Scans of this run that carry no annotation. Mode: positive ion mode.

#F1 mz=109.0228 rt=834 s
68.0501   100, 72.9379   56, 88.9312   26

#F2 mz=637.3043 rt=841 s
55.0550   7, 57.0707   100, 65.0393   9, 83.0497   71,
86.0972   9, 91.0546   10, 119.0861   7, 141.0701   7,
147.1168   38, 175.0159   6, 184.0733   15, 239.0465   6,
337.0233   45, 393.0861   29, 469.1168   13, 525.1805   21,
581.2426   13, 637.3044   93

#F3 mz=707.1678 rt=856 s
86.0970   10, 91.0580   7, 164.8096   7, 184.0734   18,
230.2021   6, 353.6812   7, 487.7744   7, 522.8668   7,
667.7596   7, 707.1685   100

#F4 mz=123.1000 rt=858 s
81.0705   1, 83.0609   2, 123.1000   100

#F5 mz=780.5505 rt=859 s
55.0552   16, 56.0504   9, 57.0707   41, 67.0550   43,
69.0706   14, 71.0737   23, 71.0863   17, 79.0551   7,
81.0705   34, 83.0862   11, 85.1020   9, 86.0970   100,
95.0860   24, 109.1017   12, 125.0002   9, 146.9818   92,
184.0738   20, 780.5503   61

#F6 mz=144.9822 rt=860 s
62.9299   63, 103.9562   15, 121.9664   100, 144.9820   29

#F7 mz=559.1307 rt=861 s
57.0706   3, 67.0551   2, 81.0711   2, 316.0956   2,
402.8269   2, 559.1314   100

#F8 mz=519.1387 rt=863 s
73.0476   32, 91.0579   77, 114.0737   18, 149.0448   18,
167.0555   42, 225.0426   11, 239.0956   6, 266.9988   9,
281.0505   18, 283.0303   17, 297.0828   4, 299.0614   100,
322.0790   4, 344.9765   21, 359.0294   5, 415.0367   6,
503.1071   39, 519.1381   22

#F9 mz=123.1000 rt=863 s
82.0532   9, 83.0611   3, 114.0119   1, 123.1000   100

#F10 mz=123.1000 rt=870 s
68.9983   1, 82.0533   1, 83.0609   2, 87.8960   1,
123.1000   100

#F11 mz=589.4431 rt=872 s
67.0550   7, 113.0678   6, 116.0243   5, 174.8055   5,
248.9730   6, 339.2496   36, 350.1313   6, 541.7929   7,
582.1183   6, 589.4473   100

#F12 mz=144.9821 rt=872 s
62.9299   73, 103.9560   16, 121.9664   100, 144.9822   20

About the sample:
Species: Mus musculus domesticus
Mass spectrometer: Q Exactive
This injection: material: serum
Data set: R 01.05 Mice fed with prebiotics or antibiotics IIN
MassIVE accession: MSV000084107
